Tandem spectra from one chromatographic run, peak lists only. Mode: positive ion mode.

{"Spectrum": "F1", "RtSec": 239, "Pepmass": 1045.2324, "peaks": [[197.1278,58],[211.1467,46],[243.1073,88],[280.1638,45],[298.1788,45],[372.1495,100],[426.2302,33],[448.2302,36],[485.2368,48],[572.3260,50],[598.3167,40],[644.8394,45],[729.4067,46],[782.9135,39],[784.9432,42],[785.4420,52],[862.4758,79],[995.5159,40]]}

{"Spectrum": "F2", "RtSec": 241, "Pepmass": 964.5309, "peaks": [[136.0752,51],[183.1510,66],[197.1295,66],[205.1169,73],[215.1378,72],[243.1329,100],[280.1646,67],[298.1777,53],[356.2169,77],[415.2554,50],[426.2355,88],[448.2277,46],[572.3295,74],[572.8257,68],[661.8626,54],[729.3968,63],[862.4716,69],[939.5413,46]]}

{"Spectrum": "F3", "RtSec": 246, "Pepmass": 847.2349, "peaks": [[169.0960,27],[183.1456,31],[197.1280,42],[198.1247,39],[199.1794,43],[211.1437,33],[226.1182,100],[227.1031,41],[227.1738,72],[268.1648,41],[367.2350,30],[410.2376,62],[411.2268,33],[677.3942,74],[692.0344,32],[692.3686,32],[757.7412,28],[776.4662,60]]}

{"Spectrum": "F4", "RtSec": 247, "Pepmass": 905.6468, "peaks": [[136.0746,16],[183.1512,20],[198.1217,8],[211.1444,16],[217.1323,10],[226.1193,17],[233.1287,27],[234.1354,7],[239.0994,12],[245.1283,23],[261.1232,16],[324.2214,10],[336.1544,100],[337.1554,17],[344.1972,10],[473.2433,17],[570.2918,9],[737.3862,8]]}

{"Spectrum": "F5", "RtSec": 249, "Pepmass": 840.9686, "peaks": [[136.0750,57],[169.1337,72],[183.1499,69],[197.1287,57],[199.1792,100],[205.1181,84],[211.1436,64],[227.1751,53],[230.1116,47],[243.1082,65],[252.1094,61],[280.1652,94],[282.1818,45],[372.1500,41],[448.2270,54],[572.3287,50],[598.3215,44],[729.4042,65]]}

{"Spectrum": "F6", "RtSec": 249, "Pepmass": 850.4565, "peaks": [[86.0980,41],[110.0729,30],[183.1510,43],[199.1812,100],[205.1189,28],[226.0816,42],[227.1743,58],[228.1321,29],[242.1508,23],[243.1077,100],[341.2167,29],[358.2448,24],[372.1487,31],[415.2558,24],[448.2274,24],[468.2134,23],[598.3154,48],[846.7120,27]]}

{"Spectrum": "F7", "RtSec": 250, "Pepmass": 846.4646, "peaks": [[110.0728,21],[136.0770,28],[183.1498,27],[197.1303,32],[199.1820,100],[205.1171,30],[211.1426,40],[227.1762,74],[230.1125,34],[243.1059,33],[280.1654,36],[298.1759,23],[341.2161,26],[358.2413,22],[372.1516,25],[405.2195,22],[598.3183,36],[712.3895,21]]}

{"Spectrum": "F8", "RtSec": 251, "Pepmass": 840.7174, "peaks": [[169.1350,66],[183.1477,64],[197.1268,52],[199.1794,73],[205.1181,95],[211.1441,77],[227.1736,76],[243.1074,53],[252.1118,47],[280.1645,100],[282.1765,60],[334.1870,47],[341.2173,50],[365.2107,48],[448.2309,63],[519.2652,52],[729.4017,49],[814.9649,49]]}

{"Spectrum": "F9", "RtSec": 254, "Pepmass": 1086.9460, "peaks": [[183.1475,22],[211.1438,41],[226.1171,21],[268.1639,29],[282.1817,81],[367.2320,49],[410.2404,100],[411.2418,19],[480.3182,60],[508.3488,23],[523.3244,37],[636.4096,73],[637.4141,34],[676.4293,20],[1011.2206,26],[1011.5629,29],[1072.0707,23],[1086.9470,22]]}

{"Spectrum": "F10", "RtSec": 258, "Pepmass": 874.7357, "peaks": [[110.0711,24],[136.0779,15],[169.1330,17],[183.1492,34],[199.1804,100],[205.1186,29],[211.1421,30],[227.1754,74],[228.1322,17],[230.1123,15],[243.1081,16],[252.1083,20],[280.1660,19],[415.2540,18],[448.2268,21],[572.3284,19],[729.4006,14],[862.4766,19]]}

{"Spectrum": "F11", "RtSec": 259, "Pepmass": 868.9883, "peaks": [[169.1323,30],[183.1480,57],[197.1286,46],[199.1803,87],[205.1192,58],[211.1437,56],[227.1761,100],[230.1154,27],[252.1076,30],[280.1645,83],[298.1754,26],[365.2055,30],[448.2327,35],[572.3285,37],[572.8299,27],[711.3992,43],[729.4007,42],[862.4774,50]]}

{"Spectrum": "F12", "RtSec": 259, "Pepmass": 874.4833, "peaks": [[136.0774,19],[169.1325,30],[183.1497,36],[199.1781,85],[205.1175,23],[211.1469,39],[227.1737,100],[228.1770,30],[243.1048,28],[252.1089,28],[280.1671,23],[341.2182,20],[448.2256,26],[468.2064,21],[572.3303,22],[598.3232,21],[729.4023,32],[862.4767,35]]}

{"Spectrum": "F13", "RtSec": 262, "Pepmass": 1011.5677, "peaks": [[169.0963,61],[169.1338,30],[200.1034,25],[211.1453,31],[226.1177,90],[268.1673,100],[340.1605,33],[367.2324,55],[410.2388,41],[453.2483,46],[523.3239,31],[566.3308,63],[671.3950,28],[713.3955,66],[801.4725,27],[801.9787,34],[826.4745,63],[975.5720,25]]}

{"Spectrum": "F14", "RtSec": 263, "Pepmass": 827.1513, "peaks": [[169.1329,25],[183.1476,25],[199.1789,32],[211.1443,26],[226.1188,100],[227.1758,36],[244.1684,30],[340.1887,48],[410.2392,68],[480.3167,28],[584.3079,65],[584.8107,23],[585.3102,24],[600.2778,33],[677.3906,47],[699.3350,23],[776.4748,43],[777.4692,31]]}

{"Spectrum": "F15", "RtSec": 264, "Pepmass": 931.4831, "peaks": [[128.1057,12],[136.0775,10],[199.1811,18],[205.1128,11],[211.1429,16],[212.1265,9],[226.1172,11],[233.1264,22],[239.0990,13],[253.1955,13],[282.1834,13],[336.1565,100],[337.1542,20],[365.2055,11],[546.2918,18],[547.2923,14],[705.8655,9],[840.4599,11]]}

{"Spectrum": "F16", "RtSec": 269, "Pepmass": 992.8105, "peaks": [[136.0748,57],[169.1329,78],[197.1270,67],[205.1180,73],[230.1129,62],[280.1649,100],[298.1738,45],[325.1850,58],[396.2254,49],[426.2337,65],[495.2930,46],[509.3058,47],[572.3284,75],[572.8280,57],[608.3749,65],[729.4066,55],[862.4796,55],[933.5172,43]]}

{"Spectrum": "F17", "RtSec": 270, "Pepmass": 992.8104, "peaks": [[169.1337,84],[197.1284,90],[205.1170,71],[211.1449,49],[230.1119,51],[280.1653,100],[282.1815,52],[298.1760,52],[325.1867,79],[396.2216,47],[426.2339,61],[448.2286,51],[495.2929,63],[572.3362,53],[603.3444,56],[608.3761,51],[721.4578,51],[862.4755,61]]}

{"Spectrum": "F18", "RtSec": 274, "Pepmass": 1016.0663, "peaks": [[143.1175,42],[169.1333,76],[183.1501,35],[197.1278,54],[205.1183,33],[211.1429,31],[252.1059,22],[313.1877,23],[325.1850,100],[396.2221,64],[426.2349,24],[509.3085,36],[572.3271,38],[572.8294,23],[622.3928,35],[862.4770,35],[973.2853,28],[973.5406,36]]}

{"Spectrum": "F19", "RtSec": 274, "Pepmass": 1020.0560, "peaks": [[143.1164,48],[169.1328,100],[171.1146,34],[183.1477,29],[197.1284,55],[211.1430,41],[226.1197,35],[268.1640,37],[325.1858,84],[396.2214,63],[397.2238,30],[509.3067,34],[666.3493,25],[730.4031,24],[862.4743,33],[974.2990,24],[977.5288,33],[977.7899,27]]}

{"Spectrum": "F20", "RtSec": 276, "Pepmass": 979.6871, "peaks": [[110.0712,28],[159.0912,34],[183.1483,37],[205.1171,42],[211.1410,30],[226.1176,100],[226.1536,28],[354.1779,91],[453.2430,32],[480.2597,31],[508.2572,49],[572.3309,30],[693.3695,29],[784.4584,27],[792.4647,45],[792.9675,49],[862.4722,33],[873.5527,33]]}

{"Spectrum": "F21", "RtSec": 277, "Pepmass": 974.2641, "peaks": [[169.1331,34],[183.1474,29],[197.1296,30],[205.1185,25],[211.1438,37],[226.1176,72],[243.1441,29],[280.1660,27],[337.1499,24],[339.2024,29],[354.1766,100],[426.2328,28],[480.2614,26],[508.2515,25],[572.3283,25],[792.4680,36],[792.9675,44],[793.4731,26]]}

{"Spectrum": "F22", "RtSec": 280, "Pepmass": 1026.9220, "peaks": [[115.0885,33],[169.0966,53],[169.1317,45],[226.1183,91],[244.1645,55],[268.1658,100],[340.1637,31],[354.1726,33],[367.2359,57],[410.2378,53],[453.2489,31],[480.3143,35],[566.3331,45],[572.3206,32],[584.3074,54],[584.8094,29],[713.3943,43],[826.4830,50]]}

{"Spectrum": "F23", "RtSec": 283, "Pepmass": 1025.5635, "peaks": [[169.1349,11],[183.1443,18],[198.1236,20],[211.1479,9],[226.1183,51],[323.1678,9],[325.1852,9],[328.1579,10],[340.1868,15],[345.1767,100],[346.1733,11],[408.2569,12],[436.2525,15],[509.3018,10],[584.3107,9],[683.3702,9],[697.3685,15],[713.3883,10]]}

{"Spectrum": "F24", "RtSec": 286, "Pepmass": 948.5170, "peaks": [[110.0732,23],[129.1016,21],[159.0884,19],[183.1492,33],[185.0917,34],[211.1429,34],[226.1195,51],[245.1291,22],[268.1275,100],[286.1373,57],[326.2081,20],[363.1997,19],[371.2293,35],[381.2115,57],[399.2221,39],[507.2235,38],[845.4109,18],[948.5098,39]]}

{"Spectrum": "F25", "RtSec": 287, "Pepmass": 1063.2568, "peaks": [[183.1457,17],[198.1286,15],[201.1474,12],[211.1450,19],[217.1341,10],[226.1200,59],[233.1269,10],[244.1297,10],[268.1709,14],[345.1763,100],[346.1777,19],[409.2477,9],[436.2586,16],[470.2446,10],[555.3112,13],[579.3033,12],[598.3055,14],[856.5043,10]]}

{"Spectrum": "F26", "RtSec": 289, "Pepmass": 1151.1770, "peaks": [[169.0963,42],[183.1487,79],[211.1430,60],[226.1183,100],[227.0979,26],[244.1643,30],[245.1257,43],[268.1671,54],[340.1642,48],[367.2326,48],[410.2415,41],[436.2534,36],[453.2527,32],[473.2401,46],[566.3223,30],[584.3105,42],[776.4679,27],[889.5463,34]]}

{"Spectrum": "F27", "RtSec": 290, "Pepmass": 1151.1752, "peaks": [[169.0957,31],[183.1471,62],[211.1430,47],[226.1174,100],[233.1267,26],[268.1636,31],[340.1638,42],[367.2327,46],[410.2415,35],[473.2430,48],[480.3206,24],[566.3228,23],[584.3087,38],[584.8120,27],[682.3605,23],[776.4627,44],[889.5524,30],[942.5013,32]]}

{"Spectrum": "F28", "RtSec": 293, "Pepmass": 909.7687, "peaks": [[116.0685,22],[129.1036,21],[171.1132,19],[183.1495,26],[184.1485,17],[185.1629,16],[211.1417,19],[226.1180,100],[226.1530,29],[227.1030,54],[242.1837,31],[245.1263,22],[268.1598,19],[324.2244,18],[339.2006,18],[428.2847,40],[436.2552,15],[507.2292,24]]}

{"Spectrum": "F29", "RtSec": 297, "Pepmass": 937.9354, "peaks": [[115.0866,18],[169.1324,14],[183.1488,35],[198.1229,25],[211.1431,28],[217.1340,13],[226.1181,100],[226.1525,15],[323.1711,21],[325.1847,13],[327.1670,15],[354.1761,21],[436.2514,16],[453.2403,14],[507.2224,15],[511.2881,15],[598.3002,18],[624.3718,23]]}

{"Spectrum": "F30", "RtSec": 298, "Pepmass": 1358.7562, "peaks": [[183.1489,44],[198.1241,23],[211.1421,38],[213.1215,21],[226.1180,100],[323.1680,27],[340.1615,28],[367.2359,22],[410.2399,40],[436.2546,33],[437.2556,25],[453.2418,25],[470.2701,20],[511.2884,21],[566.3286,28],[598.3042,21],[624.3718,29],[862.4792,23]]}

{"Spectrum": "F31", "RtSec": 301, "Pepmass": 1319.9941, "peaks": [[183.1477,10],[198.1224,6],[211.1438,12],[213.1217,100],[214.1281,17],[226.1190,34],[244.1287,17],[327.1672,9],[408.2543,6],[422.2394,6],[436.2569,26],[437.2553,8],[440.2461,7],[504.2488,8],[511.2834,16],[527.3176,7],[624.3721,17],[1060.6200,7]]}

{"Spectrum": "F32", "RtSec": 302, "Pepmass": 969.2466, "peaks": [[110.0728,14],[115.0857,12],[129.1012,13],[183.1482,50],[198.1237,24],[211.1433,41],[226.1184,100],[227.1193,16],[282.1786,17],[323.1706,17],[340.1622,12],[354.1760,27],[410.2387,20],[436.2510,18],[453.2484,14],[507.2205,12],[511.2845,12],[624.3688,17]]}

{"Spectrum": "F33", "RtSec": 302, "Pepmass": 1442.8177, "peaks": [[183.1482,31],[198.1216,19],[211.1423,40],[226.1178,100],[244.1279,24],[323.1715,22],[327.1671,17],[408.2560,20],[436.2538,57],[437.2576,23],[504.2447,14],[511.2868,36],[598.2971,18],[624.3700,38],[625.3766,14],[1059.6073,23],[1440.3943,17],[1440.6899,14]]}

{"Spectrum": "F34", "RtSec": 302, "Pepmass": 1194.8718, "peaks": [[115.0870,13],[183.1490,34],[198.1252,14],[211.1426,36],[213.1231,100],[214.1239,15],[226.1183,72],[323.1666,21],[339.2007,15],[436.2557,26],[437.2566,14],[453.2372,14],[470.2392,14],[511.2890,26],[624.3705,24],[625.3710,14],[697.3734,13],[1059.6062,19]]}

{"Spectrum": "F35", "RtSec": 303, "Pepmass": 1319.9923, "peaks": [[183.1483,12],[198.1228,9],[211.1450,23],[213.1224,100],[214.1256,14],[226.1176,31],[227.1733,6],[244.1295,13],[327.1649,9],[422.2403,8],[436.2486,16],[440.2460,7],[483.2915,6],[511.2870,14],[624.3683,11],[697.3822,6],[1059.6169,10],[1060.6151,7]]}

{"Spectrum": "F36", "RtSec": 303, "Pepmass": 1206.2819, "peaks": [[183.1475,20],[211.1427,22],[213.1221,100],[226.1187,74],[323.1691,17],[327.1657,17],[422.2372,13],[436.2543,36],[440.2480,17],[470.2457,14],[511.2860,24],[598.3010,15],[624.3715,29],[625.3718,14],[697.3657,13],[946.5337,14],[1059.6172,24],[1060.6171,18]]}

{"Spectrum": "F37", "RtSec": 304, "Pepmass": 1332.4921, "peaks": [[169.1399,22],[183.1485,39],[211.1425,55],[226.1182,100],[268.1637,25],[323.1685,46],[327.1617,30],[340.1614,24],[345.1776,33],[410.2368,22],[420.2345,25],[436.2548,71],[437.2570,26],[453.2471,30],[480.3148,27],[511.2921,25],[566.3303,28],[624.3663,42]]}

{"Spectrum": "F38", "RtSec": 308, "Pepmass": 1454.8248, "peaks": [[211.1449,13],[213.1225,100],[214.1255,13],[226.1201,21],[227.1208,9],[282.1743,8],[309.1591,8],[323.1651,8],[327.1622,8],[408.2573,8],[436.2533,16],[437.2592,13],[511.2856,18],[624.3754,12],[625.3680,12],[1059.6229,13],[1363.7240,8],[1407.9893,9]]}

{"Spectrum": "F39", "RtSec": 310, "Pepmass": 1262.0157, "peaks": [[155.1159,23],[183.1486,31],[197.1259,23],[203.1219,33],[211.1406,35],[226.1179,100],[323.1718,34],[327.1620,24],[422.2405,20],[436.2544,36],[453.2439,19],[511.2845,42],[598.3011,29],[624.3753,32],[697.3707,21],[946.5336,18],[1059.6189,27],[1060.6237,26]]}

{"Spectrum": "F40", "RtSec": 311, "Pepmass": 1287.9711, "peaks": [[183.1480,11],[211.1455,14],[213.1227,100],[214.1275,13],[226.1186,28],[268.1277,11],[286.1407,10],[323.1731,7],[327.1651,9],[381.2154,10],[399.2210,8],[436.2549,13],[507.2253,8],[511.2811,17],[624.3657,9],[697.3743,6],[1059.6189,7],[1060.6211,7]]}

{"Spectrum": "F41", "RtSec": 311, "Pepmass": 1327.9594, "peaks": [[115.0861,32],[183.1487,36],[211.1424,50],[226.1189,96],[227.1167,28],[268.1284,100],[286.1385,72],[323.1761,42],[371.2267,28],[381.2105,56],[399.2237,52],[408.2596,30],[436.2535,63],[511.2894,67],[598.2930,49],[624.3717,34],[946.5319,40],[1060.5872,25]]}

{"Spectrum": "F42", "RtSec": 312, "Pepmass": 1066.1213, "peaks": [[169.1332,20],[183.1486,48],[198.1255,16],[211.1431,54],[226.1180,100],[323.1714,35],[339.2002,18],[354.1747,24],[410.2388,17],[436.2501,32],[452.2802,18],[470.2401,19],[507.2230,16],[511.2866,20],[527.3109,15],[598.3005,23],[624.3701,23],[663.4066,15]]}

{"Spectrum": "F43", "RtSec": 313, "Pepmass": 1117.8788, "peaks": [[183.1488,43],[197.1270,20],[198.1210,22],[211.1440,30],[226.1180,100],[233.1267,17],[245.1276,17],[268.1630,22],[280.1640,17],[310.2104,18],[323.1690,22],[339.2344,16],[367.2352,17],[410.2404,37],[436.2504,18],[453.2406,21],[566.3291,29],[862.4721,17]]}

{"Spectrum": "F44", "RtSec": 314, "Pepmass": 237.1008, "peaks": [[125.0210,4],[133.0146,7],[133.0958,6],[134.0674,4],[135.9436,4],[152.0573,5],[159.0063,4],[180.0691,4],[182.9829,5],[183.0726,16],[184.0710,12],[201.0836,13],[217.0623,5],[219.0936,37],[220.0886,7],[237.1017,100]]}

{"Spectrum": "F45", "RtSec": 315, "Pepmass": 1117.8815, "peaks": [[115.0855,19],[169.1350,29],[183.1527,22],[197.1270,25],[198.1241,30],[211.1391,50],[226.1183,100],[244.1622,17],[268.1594,18],[323.1675,28],[340.1660,21],[354.1765,17],[408.2610,15],[410.2400,21],[436.2513,36],[453.2457,17],[473.2388,23],[598.3011,15]]}

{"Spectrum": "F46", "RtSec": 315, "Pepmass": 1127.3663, "peaks": [[183.1459,44],[211.1447,24],[212.1487,21],[226.1176,100],[227.1231,22],[245.1293,16],[282.1790,21],[309.1563,19],[323.1828,16],[340.1629,16],[354.1693,18],[408.2614,22],[436.2528,34],[453.2456,16],[507.2159,16],[511.2860,27],[577.8198,16],[598.3074,22]]}

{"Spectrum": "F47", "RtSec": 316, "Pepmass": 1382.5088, "peaks": [[183.1516,29],[226.1195,60],[244.1641,29],[268.1614,34],[340.1616,30],[367.2311,47],[410.2362,58],[453.2385,45],[480.3145,32],[566.3264,38],[578.2986,51],[682.3655,29],[683.3767,28],[776.4605,32],[1284.7123,38],[1363.7230,100],[1364.7300,52],[1365.7275,37]]}

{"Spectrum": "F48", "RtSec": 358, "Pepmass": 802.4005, "peaks": [[122.0590,13],[152.0686,31],[220.0356,12],[294.0709,15],[337.2726,95],[338.2787,46],[350.1428,13],[478.2932,11],[538.2908,30],[539.3107,15],[556.3033,100],[557.3110,41],[558.3072,10],[568.2961,10],[586.3126,10],[587.3196,8],[604.3218,12],[621.0266,9]]}

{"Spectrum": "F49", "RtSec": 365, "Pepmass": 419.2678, "peaks": [[211.1006,14],[229.1099,21],[247.1213,64],[248.1247,6],[265.1314,100],[266.1357,10],[283.1409,10],[419.2687,4]]}

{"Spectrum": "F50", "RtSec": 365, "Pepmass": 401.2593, "peaks": [[211.0999,11],[229.1107,16],[247.1208,58],[248.1236,7],[249.1547,5],[265.1313,100],[266.1339,6],[283.1439,10]]}

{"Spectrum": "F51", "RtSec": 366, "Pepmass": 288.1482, "peaks": [[211.0987,19],[212.1031,4],[229.1111,15],[247.1201,53],[248.1218,6],[265.1317,100],[266.1372,12],[283.1440,12]]}

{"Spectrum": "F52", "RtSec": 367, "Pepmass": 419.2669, "peaks": [[211.0998,13],[229.1105,20],[247.1210,67],[248.1238,7],[265.1319,100],[266.1334,12],[283.1420,12]]}

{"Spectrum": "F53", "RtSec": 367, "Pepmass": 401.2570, "peaks": [[211.1008,17],[229.1093,18],[247.1213,58],[248.1231,5],[249.1553,7],[265.1318,100],[266.1349,10],[283.1436,9]]}

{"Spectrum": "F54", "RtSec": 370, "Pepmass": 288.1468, "peaks": [[154.9494,5],[164.0395,5],[198.1304,5],[211.0586,5],[211.1012,19],[212.1055,6],[229.1124,25],[242.2475,6],[247.1207,46],[247.2029,4],[248.1246,8],[265.1314,100],[283.1407,14]]}

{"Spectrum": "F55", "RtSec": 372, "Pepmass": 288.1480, "peaks": [[127.0409,5],[211.0996,21],[229.1091,14],[247.1215,67],[248.1225,4],[260.1995,4],[265.1313,100],[265.1672,5],[266.1404,8],[270.1417,4],[283.1439,11],[284.1403,4]]}

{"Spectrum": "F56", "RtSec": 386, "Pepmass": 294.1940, "peaks": [[112.0293,7],[131.0037,17],[149.0114,38],[167.0204,38],[172.1140,4],[183.1724,6],[223.0497,11],[239.1318,25],[257.1403,43],[258.1380,5],[273.1411,5],[275.1512,100],[276.1537,11]]}

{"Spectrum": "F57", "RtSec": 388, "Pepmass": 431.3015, "peaks": [[112.0277,29],[131.0012,36],[149.0112,38],[167.0217,68],[183.1743,9],[185.0293,9],[203.1107,50],[223.0473,100],[239.1310,26],[257.1410,37],[257.2086,16],[275.1524,93],[276.1575,19],[293.1613,41],[294.1957,29],[331.1771,76],[332.1832,12],[349.1868,75]]}

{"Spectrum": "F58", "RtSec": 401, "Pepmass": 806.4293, "peaks": [[140.0694,16],[152.0693,23],[170.0802,8],[220.0389,18],[294.0699,8],[341.3038,100],[342.3073,22],[350.1467,8],[368.1452,4],[482.3227,4],[542.3229,16],[560.3354,89],[561.3372,31],[562.3457,6],[590.3486,11],[608.3516,8],[770.4140,5],[806.4241,7]]}

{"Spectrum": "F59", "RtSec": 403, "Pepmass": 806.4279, "peaks": [[115.1208,6],[140.0733,8],[152.0704,7],[188.0891,8],[207.0974,7],[220.0357,8],[341.3025,71],[342.3045,15],[343.3090,9],[368.1654,7],[482.3233,9],[542.3221,34],[543.3361,9],[560.3349,100],[561.3385,10],[590.3520,13],[608.3464,11],[806.4266,12]]}

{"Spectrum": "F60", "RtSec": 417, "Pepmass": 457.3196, "peaks": [[239.1306,16],[257.1417,22],[275.1524,100],[276.1565,13],[277.1845,6],[293.1625,42],[294.1672,5],[311.1735,6]]}

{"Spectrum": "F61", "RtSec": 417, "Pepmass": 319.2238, "peaks": [[131.0012,10],[135.1188,7],[150.9563,7],[197.0749,7],[235.1149,7],[239.1304,26],[240.1340,9],[257.1398,56],[258.1490,7],[275.1539,100],[276.1546,42],[279.1960,10],[293.1635,53],[294.1679,15],[299.1634,8],[311.1730,10],[317.1854,7],[319.2204,64]]}

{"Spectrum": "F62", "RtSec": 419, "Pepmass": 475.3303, "peaks": [[239.1314,13],[257.1407,19],[275.1531,100],[276.1587,7],[293.1634,35],[311.1737,6]]}

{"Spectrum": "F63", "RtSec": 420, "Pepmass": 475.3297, "peaks": [[239.1315,15],[257.1416,33],[275.1523,100],[276.1574,18],[293.1632,47],[294.1661,4]]}

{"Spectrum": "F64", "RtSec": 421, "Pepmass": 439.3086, "peaks": [[239.1303,14],[257.1444,23],[275.1518,100],[276.1551,18],[293.1634,41]]}

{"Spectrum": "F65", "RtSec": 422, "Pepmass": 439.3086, "peaks": [[239.1290,13],[257.1431,19],[258.1448,6],[275.1523,100],[276.1550,11],[293.1627,35],[294.1660,6],[311.1698,4]]}

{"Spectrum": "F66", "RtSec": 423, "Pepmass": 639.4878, "peaks": [[239.1308,11],[257.1409,26],[275.1531,100],[276.1581,14],[277.1448,5],[277.1867,4],[293.1630,54],[294.1633,6],[295.1607,4],[311.1801,10],[341.2030,5],[439.3072,6],[457.3223,9],[459.3443,5],[475.3315,8]]}

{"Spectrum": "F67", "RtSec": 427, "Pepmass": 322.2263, "peaks": [[95.0860,9],[97.1219,10],[112.0307,19],[131.0047,26],[131.0267,9],[149.0146,45],[167.0250,42],[185.0328,7],[209.0854,7],[223.0473,24],[267.1597,30],[275.1516,17],[275.8581,7],[285.1744,25],[285.2443,10],[286.1746,14],[303.1848,100],[304.1817,17]]}

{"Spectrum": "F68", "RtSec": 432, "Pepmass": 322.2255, "peaks": [[109.1044,7],[112.0255,7],[131.0004,18],[149.0106,7],[167.0213,17],[211.2041,6],[223.0500,26],[267.1640,27],[283.1610,5],[285.1732,33],[285.2417,10],[286.1775,7],[289.1638,5],[299.1386,6],[301.1683,5],[303.1837,100],[304.1881,20],[305.1895,6]]}

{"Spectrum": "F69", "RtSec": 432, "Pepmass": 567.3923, "peaks": [[263.1926,5],[265.1470,17],[267.1644,15],[268.1687,6],[283.1554,26],[285.1824,15],[286.1783,8],[301.1689,71],[302.1736,12],[303.1851,100],[304.1871,5],[305.1850,7],[321.1942,38],[359.2071,6],[482.3328,5],[533.2265,4],[565.3293,6],[567.3944,33]]}

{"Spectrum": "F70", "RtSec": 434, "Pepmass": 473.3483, "peaks": [[131.0006,15],[149.0112,35],[167.0217,30],[217.1264,51],[223.0489,79],[226.1328,9],[267.1634,23],[285.1765,30],[285.2415,14],[286.1736,8],[303.1844,100],[304.1892,14],[321.1957,13],[322.2274,42],[322.7270,16],[359.2094,50],[360.2127,13],[377.2194,43]]}

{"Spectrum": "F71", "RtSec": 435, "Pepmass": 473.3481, "peaks": [[112.0258,13],[131.0029,22],[149.0105,25],[167.0206,22],[217.1268,36],[223.0478,60],[224.0530,13],[267.1641,22],[285.1751,34],[286.1749,10],[303.1822,100],[304.1904,14],[321.1962,16],[322.2255,36],[359.2084,56],[360.2111,11],[377.2227,41],[473.3428,20]]}

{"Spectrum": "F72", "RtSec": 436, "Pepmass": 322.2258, "peaks": [[95.0889,9],[112.0352,13],[116.9877,14],[131.0052,8],[149.0106,37],[167.0209,15],[185.0280,11],[223.0511,34],[265.1499,11],[267.1639,38],[275.1560,9],[285.1734,24],[286.1795,12],[299.1333,9],[301.1699,12],[303.1814,100],[304.1877,26],[309.2042,8]]}

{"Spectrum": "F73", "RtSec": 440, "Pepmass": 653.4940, "peaks": [[135.1178,6],[150.0899,5],[180.0981,5],[184.0748,5],[194.1133,21],[210.1080,7],[217.1302,9],[303.1762,8],[311.1915,5],[325.2340,100],[326.2379,36],[327.2433,6],[337.1042,9],[349.2353,7],[351.2501,97],[352.2480,22],[353.2688,6],[355.1905,5]]}

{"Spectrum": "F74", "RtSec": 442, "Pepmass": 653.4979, "peaks": [[212.0490,7],[243.1272,7],[294.1120,8],[311.2184,7],[325.2332,100],[326.2381,22],[329.1973,11],[337.1028,21],[349.2692,7],[351.2480,51],[352.2486,12],[353.2637,10],[378.1034,6],[405.1051,6],[426.3112,7],[551.2657,7],[578.3406,6],[622.0345,9]]}

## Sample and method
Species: Homo sapiens
Acquired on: maXis
Sample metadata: method: positive ESI, C18 RP-UPLC, maXis Impact, 10 uL injection; clinical group: healthy; material: breast milk; extract: methanol-water (4:1)
